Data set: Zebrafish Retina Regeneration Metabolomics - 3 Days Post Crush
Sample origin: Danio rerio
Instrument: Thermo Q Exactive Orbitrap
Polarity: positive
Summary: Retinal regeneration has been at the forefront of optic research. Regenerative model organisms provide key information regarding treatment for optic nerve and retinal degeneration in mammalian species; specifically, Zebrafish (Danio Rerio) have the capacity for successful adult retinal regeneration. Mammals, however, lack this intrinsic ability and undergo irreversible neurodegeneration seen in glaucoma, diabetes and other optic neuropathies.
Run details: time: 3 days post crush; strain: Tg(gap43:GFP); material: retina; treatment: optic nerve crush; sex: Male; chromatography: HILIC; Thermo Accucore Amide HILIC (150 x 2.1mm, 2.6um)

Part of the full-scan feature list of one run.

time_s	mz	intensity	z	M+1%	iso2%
439	280.092	1.2e7	1	8	-
439	104.107	7.5e6	1	6	-
441	217.107	6.0e6	-	-	-
443	183.124	4.0e6	1	10	-
447	114.092	7.3e6	-	-	-
448	203.150	1.0e7	1	8	-
448	527.158	9.1e6	-	-	-
448	348.070	5.8e6	1	11	-
448	148.060	4.9e6	1	6	-
448	147.076	4.6e6	1	6	2
448	130.050	3.9e6	-	-	-
449	184.073	1.4e7	1	5	1
449	522.203	5.7e6	1	20	4
449	325.113	4.4e6	1	13	-
450	275.052	1.0e7	1	8	-
452	364.065	1.1e7	1	11	1
455	114.092	7.3e6	-	-	-
455	134.045	6.3e6	1	5	1
458	205.155	8.0e6	1	9	1
462	114.092	7.4e6	-	-	-
462	217.107	6.0e6	-	-	-
464	181.139	3.6e8	1	0	-
464	175.119	8.4e7	1	6	-
464	180.136	1.8e7	-	-	-
464	182.136	4.9e6	-	-	-
464	260.172	3.6e6	1	10	-
469	161.128	2.4e7	-	-	-
472	156.077	8.8e6	-	-	-
474	147.113	6.7e6	-	-	-
475	217.107	5.9e6	-	-	-
476	156.077	2.9e7	-	-	-
477	147.113	3.4e7	1	6	-
478	161.128	3.9e7	1	0	-
478	110.072	4.7e6	-	-	-
479	130.086	1.3e7	1	6	-
479	116.071	6.4e6	1	6	-
479	133.097	5.5e6	1	5	-
480	157.080	1.1e7	-	-	-
480	246.156	4.2e6	1	8	-
481	217.107	5.8e6	-	-	-
481	141.959	4.1e6	1	4	-
482	175.144	1.5e7	1	8	-
483	110.072	3.4e7	-	-	-
485	110.072	4.2e7	1	5	-
485	221.149	4.5e6	1	9	-
486	243.074	5.5e6	1	7	-
486	229.058	4.2e6	1	5	2
488	156.077	4.7e8	1	7	-
488	110.072	4.5e7	1	5	-
488	157.074	5.1e6	1	8	-
495	217.107	6.1e6	-	-	-
497	241.129	1.3e7	1	10	1
498	156.077	4.0e8	1	7	-
499	170.092	4.0e7	1	7	1
499	114.092	7.7e6	-	-	-
500	223.075	3.9e6	1	7	4
502	178.059	7.1e6	1	7	-
504	110.009	5.2e6	-	-	-
504	128.019	3.7e6	-	-	-
505	151.035	1.2e7	1	7	18
507	110.009	1.5e7	1	3	13
507	128.019	1.1e7	1	3	13
509	217.107	5.4e6	-	-	-
513	156.077	2.1e8	-	-	-
514	179.128	5.4e6	2	20	-
515	110.072	2.1e7	-	-	-
516	189.160	5.5e6	1	10	1
518	110.072	2.2e7	-	-	-
518	157.080	1.9e7	-	-	-
518	217.107	5.8e6	-	-	-
519	156.077	2.4e8	1	6	-
519	323.128	3.9e7	1	14	4
521	178.059	5.9e6	1	7	-
522	217.107	6.1e6	-	-	-
524	156.077	2.1e8	-	-	-
524	110.072	2.1e7	-	-	-
526	114.092	7.5e6	-	-	-
529	217.107	6.0e6	-	-	-
535	110.072	1.3e7	-	-	-
540	114.092	7.6e6	-	-	-
541	157.080	7.5e6	-	-	-
543	217.107	5.8e6	-	-	-
543	613.159	4.7e6	1	22	7
543	184.073	4.2e6	1	5	-
544	307.083	3.8e6	2	21	-
545	156.077	1.2e8	-	-	-
546	176.103	9.4e6	1	7	1
548	157.080	5.8e6	-	-	-
550	114.092	7.1e6	-	-	-
551	125.986	8.1e6	-	-	-
559	125.986	9.6e6	1	3	1
564	114.092	6.7e6	-	-	-
570	156.077	5.3e6	-	-	-
577	204.134	4.4e6	-	-	-
579	114.092	6.4e6	-	-	-
584	125.986	4.6e6	-	-	-
586	156.077	5.7e6	-	-	-
591	217.107	5.3e6	-	-	-
594	114.092	6.8e6	-	-	-
597	156.077	7.2e6	-	-	-
603	114.092	6.3e6	-	-	-
605	156.077	6.5e6	-	-	-
605	206.055	3.7e6	-	-	-
608	217.107	5.6e6	-	-	-
609	184.073	3.9e7	1	5	1
611	206.055	4.4e6	1	6	-
617	114.092	7.0e6	-	-	-
624	114.092	6.8e6	-	-	-
626	156.077	4.7e6	-	-	-
649	114.092	6.8e6	-	-	-
650	190.144	5.3e6	1	10	-
663	114.092	6.9e6	-	-	-
673	114.092	7.2e6	-	-	-
679	114.092	7.0e6	-	-	-
679	217.107	5.3e6	-	-	-
683	217.107	5.2e6	-	-	-
683	122.097	3.7e6	-	-	-
687	114.092	7.3e6	-	-	-
691	84.081	6.4e6	-	-	-
691	217.107	5.4e6	-	-	-
692	114.092	8.1e6	-	-	-
695	114.092	8.0e6	-	-	-
698	84.081	9.7e6	1	6	-
699	114.092	8.4e6	-	-	-
701	84.081	9.9e6	1	6	-
705	114.092	9.3e6	-	-	-
707	217.107	5.7e6	-	-	-
717	217.107	5.9e6	-	-	-
732	114.092	9.3e6	-	-	-
747	217.107	6.1e6	-	-	-
747	135.102	3.9e6	-	-	-
751	217.107	5.7e6	-	-	-
754	114.092	9.1e6	-	-	-
758	217.107	5.6e6	-	-	-
765	217.107	5.7e6	-	-	-
775	108.081	3.7e6	-	-	-
776	114.092	9.2e6	-	-	-
776	217.107	5.7e6	-	-	-
776	108.081	3.9e6	-	-	-
781	114.092	9.0e6	-	-	-
781	122.097	3.9e6	-	-	-
785	217.107	5.6e6	-	-	-
785	122.097	4.3e6	-	-	-
789	114.092	9.2e6	-	-	-
798	217.107	5.6e6	-	-	-
798	108.081	4.6e6	-	-	-
799	122.097	5.5e6	-	-	-
800	114.092	9.2e6	-	-	-
800	108.081	4.8e6	-	-	-
807	122.097	6.6e6	-	-	-
807	108.081	4.7e6	-	-	-
812	122.097	8.4e6	-	-	-
815	122.097	9.2e6	-	-	-
815	130.159	3.9e6	-	-	-
819	114.092	9.2e6	-	-	-
822	114.092	9.2e6	-	-	-
822	217.107	5.8e6	-	-	-
823	130.159	4.0e6	-	-	-
827	122.097	1.6e7	-	-	-
831	122.097	2.3e7	-	-	-
834	130.159	4.3e6	-	-	-
835	122.097	2.8e7	-	-	-
837	122.097	3.2e7	-	-	-
837	108.081	4.8e6	-	-	-
838	217.107	5.7e6	-	-	-
840	114.092	9.4e6	-	-	-
843	122.097	3.9e7	-	-	-
848	122.097	4.0e7	-	-	-
849	130.159	4.4e6	-	-	-
852	108.081	5.0e6	-	-	-
856	122.097	4.2e7	-	-	-
859	122.097	4.3e7	-	-	-
859	130.159	4.5e6	-	-	-
862	122.097	4.4e7	-	-	-
862	130.159	4.6e6	-	-	-
864	122.097	4.4e7	-	-	-
865	130.159	4.8e6	-	-	-
866	114.092	9.6e6	-	-	-
866	217.107	6.1e6	-	-	-
867	122.097	4.5e7	-	-	-
877	122.097	4.6e7	-	-	-
878	114.092	9.5e6	-	-	-
878	217.107	6.0e6	-	-	-
879	122.097	4.6e7	-	-	-
883	108.081	4.8e6	-	-	-
884	122.097	4.5e7	-	-	-
884	217.107	5.9e6	-	-	-
887	122.097	4.6e7	-	-	-
893	122.097	4.7e7	-	-	-
894	114.092	9.0e6	-	-	-
897	130.159	4.7e6	-	-	-
900	122.097	4.7e7	-	-	-
